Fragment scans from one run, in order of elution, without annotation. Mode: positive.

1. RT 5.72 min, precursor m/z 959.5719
358.2883=4, 630.4072=3, 643.4800=5, 670.5195=4, 709.6960=4, 758.0658=5, 763.3217=8, 817.1910=5, 827.6787=6, 856.9753=4, 865.4169=5, 883.7885=4, 887.8817=4, 892.5253=6, 899.4701=9, 901.7048=12, 914.6503=4, 917.3638=21, 941.4796=6, 942.6125=24, 944.7808=5, 959.5662=100

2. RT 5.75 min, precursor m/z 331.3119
99.0710=8, 106.0737=7, 108.9974=4, 120.9715=12, 139.1649=4, 159.1207=11, 167.1981=14, 179.0263=4, 215.1133=4, 227.1265=8, 248.2529=4, 249.3057=100, 253.0047=25, 255.0288=3, 258.2379=7, 268.1946=5, 273.3229=9, 287.2564=7, 289.9697=5, 312.7190=16, 313.3730=71, 314.3434=10

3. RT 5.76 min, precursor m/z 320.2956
91.0079=11, 212.2406=100, 228.2847=66, 292.2471=3, 302.3197=3

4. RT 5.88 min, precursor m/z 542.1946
184.0776=45, 299.2480=11, 331.7824=7, 385.1508=6, 387.0587=7, 407.2577=7, 450.4433=6, 459.4073=13, 460.3328=10, 478.4754=7, 483.2626=6, 484.1908=62, 485.2708=10, 496.3175=6, 510.2159=6, 514.3594=18, 519.5005=7, 522.6397=24, 523.4759=13, 524.4735=100, 525.4153=77, 530.7548=8

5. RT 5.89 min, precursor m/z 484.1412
136.0546=4, 167.9797=34, 223.1213=4, 224.1053=6, 255.0592=5, 272.0483=18, 287.1578=8, 301.1454=18, 302.1534=100, 333.1303=17, 349.1445=5, 380.0734=6, 436.2290=45, 466.1926=8

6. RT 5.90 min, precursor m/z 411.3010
104.0773=71, 107.0281=60, 136.1567=61, 198.1418=72, 276.7405=100, 287.3595=70, 324.0166=78, 327.2645=68, 380.2733=80

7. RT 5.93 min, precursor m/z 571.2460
157.1499=9, 300.7843=9, 334.2096=5, 371.3802=6, 425.0601=9, 457.1562=6, 458.9660=9, 466.0902=13, 467.1129=5, 479.3286=7, 484.1351=68, 489.2451=8, 495.3013=14, 499.5022=7, 501.2825=8, 510.5436=5, 513.3549=21, 539.3442=6, 541.2584=6, 553.2747=100, 554.4974=36, 560.1344=8

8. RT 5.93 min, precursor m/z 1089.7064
649.4142=35, 663.2844=24, 685.4489=30, 715.7304=22, 759.5454=67, 795.3553=18, 819.3503=70, 875.6654=25, 878.4550=23, 913.7109=81, 951.8613=33, 979.4091=18, 990.7219=22, 1007.5833=18, 1021.4507=23, 1030.5216=47, 1031.5616=100, 1043.7784=38, 1045.2922=20, 1054.4431=57, 1071.3422=24, 1072.1180=33

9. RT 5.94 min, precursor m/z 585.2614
359.1437=7, 378.6935=7, 397.6785=8, 413.3119=10, 424.4459=19, 425.4493=11, 438.2876=7, 450.3832=7, 457.3701=15, 476.6968=9, 484.2470=47, 485.3088=100, 486.4229=26, 494.1241=8, 520.9974=8, 523.1434=13, 526.3196=10, 527.2845=11, 544.0793=18, 566.5117=8, 567.4153=24, 568.5238=10

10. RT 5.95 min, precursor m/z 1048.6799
549.4643=8, 579.5685=6, 655.5883=7, 685.7234=6, 718.4872=11, 731.4937=5, 732.4404=19, 792.5335=7, 894.6501=7, 924.4094=7, 949.7034=6, 954.8046=11, 967.3644=14, 987.6910=8, 988.3912=27, 989.8453=11, 991.2385=13, 1006.4241=7, 1012.6404=6, 1030.4462=17, 1031.6514=100, 1048.6696=76

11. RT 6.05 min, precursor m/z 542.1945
184.1000=11, 309.8181=26, 318.2083=20, 335.1974=24, 357.0700=16, 374.8852=14, 401.3606=13, 414.2932=14, 435.4188=13, 436.1626=14, 450.2154=13, 457.9380=30, 459.2134=18, 467.4091=11, 483.3679=21, 484.1884=38, 490.6581=25, 500.5308=20, 510.3201=12, 523.3540=33, 524.2071=59, 525.3945=100

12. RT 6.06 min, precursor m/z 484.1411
136.0038=2, 167.9521=28, 223.0453=3, 224.0865=6, 255.0236=3, 272.0183=14, 287.1154=7, 301.1141=14, 302.1418=88, 327.2428=2, 333.1031=12, 349.0933=3, 379.9292=5, 436.1658=35, 466.3774=11, 467.3365=100

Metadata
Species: Homo sapiens
Acquired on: LTQ Orbitrap Velos
Preparation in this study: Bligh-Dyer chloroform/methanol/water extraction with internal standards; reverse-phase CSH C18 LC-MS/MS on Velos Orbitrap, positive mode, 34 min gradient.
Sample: strain: HEK293T; treatment: viral protein orf9b plasmid; material: cells; time: 48 h
Study: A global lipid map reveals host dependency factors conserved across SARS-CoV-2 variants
